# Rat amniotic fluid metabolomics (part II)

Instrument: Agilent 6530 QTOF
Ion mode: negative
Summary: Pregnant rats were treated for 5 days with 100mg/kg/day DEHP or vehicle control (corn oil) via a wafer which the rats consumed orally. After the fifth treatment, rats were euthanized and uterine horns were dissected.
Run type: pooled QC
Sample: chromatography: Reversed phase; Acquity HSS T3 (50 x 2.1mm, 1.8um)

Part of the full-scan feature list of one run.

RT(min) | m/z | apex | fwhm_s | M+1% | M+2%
26.44 | 203.972 | 1.2e3 | 9 | - | -
26.44 | 278.877 | 1.2e3 | 4 | - | -
26.44 | 726.534 | 9.1e2 | 5 | 52 | -
26.45 | 149.918 | 1.5e3 | 39 | - | -
26.45 | 192.928 | 1.5e3 | 13 | - | -
26.45 | 130.878 | 1.3e3 | 24 | - | -
26.45 | 268.851 | 1.2e3 | 19 | - | -
26.45 | 352.918 | 1.2e3 | 17 | - | -
26.46 | 115.954 | 1.4e3 | 22 | - | -
26.46 | 169.834 | 1.2e3 | 20 | - | -
26.46 | 303.897 | 1.0e3 | 12 | - | -
26.46 | 362.946 | 9.1e2 | 9 | - | -
26.46 | 182.899 | 1.3e3 | 19 | - | -
26.46 | 860.683 | 1.1e3 | 7 | - | -
26.46 | 174.876 | 9.9e2 | 5 | - | -
26.47 | 993.649 | 2.1e3 | 7 | 69 | 27
26.47 | 915.633 | 1.6e3 | 9 | - | -
26.47 | 289.918 | 1.3e3 | 19 | 30 | -
26.47 | 218.955 | 1.2e3 | 10 | - | -
26.47 | 231.930 | 1.0e3 | 11 | - | -
26.48 | 847.647 | 4.7e3 | 8 | 57 | 48
26.48 | 987.633 | 2.6e3 | 7 | 56 | -
26.48 | 943.622 | 2.5e3 | 8 | 60 | 31
26.49 | 159.947 | 2.0e3 | 11 | - | -
26.49 | 207.922 | 1.5e3 | 24 | - | -
26.49 | 128.881 | 1.5e3 | 10 | - | -
26.50 | 248.967 | 1.7e3 | 6 | - | -
26.50 | 207.925 | 1.3e3 | 5 | - | -
26.50 | 916.637 | 1.0e3 | 8 | - | -
26.50 | 983.619 | 1.0e3 | 9 | - | -
26.51 | 173.928 | 4.8e3 | 30 | - | -
26.51 | 680.575 | 3.9e3 | 5 | 48 | 42
26.51 | 165.895 | 2.1e3 | 131 | - | -
26.51 | 138.894 | 1.8e3 | 18 | - | -
26.51 | 155.866 | 1.3e3 | 98 | - | -
26.51 | 917.629 | 1.1e3 | 8 | - | -
26.51 | 284.926 | 1.1e3 | 6 | - | -
26.51 | 117.025 | 1.0e3 | 115 | - | -
26.51 | 690.606 | 1.3e3 | 6 | 68 | -
26.51 | 172.870 | 1.1e3 | 135 | - | -
26.51 | 929.612 | 9.7e2 | 8 | - | -
26.54 | 278.890 | 1.0e3 | 4 | - | -
26.55 | 197.808 | 1.5e3 | 10 | - | -
26.56 | 268.855 | 1.1e3 | 6 | - | -
26.57 | 629.492 | 1.3e3 | 6 | 48 | -
26.58 | 195.814 | 9.3e2 | 15 | - | -
26.59 | 246.886 | 1.2e3 | 7 | - | -
26.59 | 158.891 | 9.2e2 | 26 | - | -
26.61 | 225.799 | 9.5e2 | 19 | - | -
26.62 | 222.841 | 9.9e2 | 14 | - | -
26.62 | 340.204 | 9.1e2 | 27 | - | -
26.64 | 378.915 | 9.7e2 | 4 | - | -
26.65 | 368.889 | 9.4e2 | 32 | - | -
26.66 | 199.851 | 2.4e3 | 114 | - | -
26.66 | 858.521 | 9.7e2 | 18 | - | -
26.67 | 291.788 | 9.5e2 | 12 | - | -
26.68 | 201.881 | 2.0e3 | 8 | - | -
26.69 | 231.870 | 1.6e3 | 75 | - | -
26.69 | 245.891 | 1.2e3 | 5 | - | -
26.72 | 465.304 | 1.5e3 | 16 | - | -
26.74 | 232.913 | 1.4e3 | 13 | - | -
26.75 | 173.926 | 3.0e3 | 6 | - | -
26.75 | 138.893 | 1.1e3 | 7 | - | -
26.75 | 269.840 | 1.0e3 | 57 | - | -
26.76 | 162.932 | 9.1e2 | 19 | - | -
26.76 | 245.893 | 1.2e3 | 5 | - | -
26.77 | 287.836 | 1.5e3 | 74 | - | -
26.78 | 219.836 | 1.2e3 | 37 | - | -
26.78 | 138.896 | 1.0e3 | 15 | - | -
26.81 | 834.525 | 1.2e3 | 30 | - | -
26.82 | 298.858 | 9.5e2 | 5 | - | -
26.83 | 195.850 | 9.4e2 | 8 | - | -
26.84 | 465.308 | 1.5e3 | 3 | - | -
26.84 | 884.540 | 1.3e3 | 72 | - | -
26.84 | 298.862 | 1.0e3 | 22 | - | -
26.84 | 184.904 | 9.3e2 | 6 | - | -
26.85 | 414.888 | 1.3e3 | 61 | - | -
26.85 | 218.958 | 1.3e3 | 52 | - | -
26.85 | 655.506 | 1.0e3 | 6 | 43 | 41
26.86 | 508.871 | 9.3e2 | 10 | - | -
26.88 | 833.676 | 1.2e3 | 8 | 63 | -
26.88 | 268.858 | 1.1e3 | 3 | - | -
26.89 | 679.508 | 1.1e3 | 6 | 51 | 37
26.90 | 260.901 | 1.7e3 | 29 | - | -
26.91 | 232.913 | 1.4e3 | 25 | - | -
26.91 | 158.894 | 9.5e2 | 4 | - | -
26.91 | 184.910 | 9.3e2 | 4 | - | -
26.91 | 271.838 | 9.1e2 | 28 | - | -
26.92 | 465.304 | 1.6e3 | 32 | - | -
26.92 | 285.877 | 1.6e3 | 30 | - | -
26.92 | 246.888 | 1.2e3 | 23 | - | -
26.93 | 227.201 | 1.1e3 | 47 | - | -
26.94 | 248.967 | 1.9e3 | 10 | - | -
26.94 | 249.844 | 1.8e3 | 61 | - | -
26.94 | 225.800 | 9.4e2 | 10 | - | -
26.95 | 289.832 | 1.1e3 | 55 | - | -
26.96 | 219.834 | 1.2e3 | 6 | - | -
26.96 | 268.855 | 1.1e3 | 37 | - | -
26.96 | 207.923 | 9.7e2 | 25 | - | -
26.97 | 245.892 | 1.3e3 | 107 | - | -
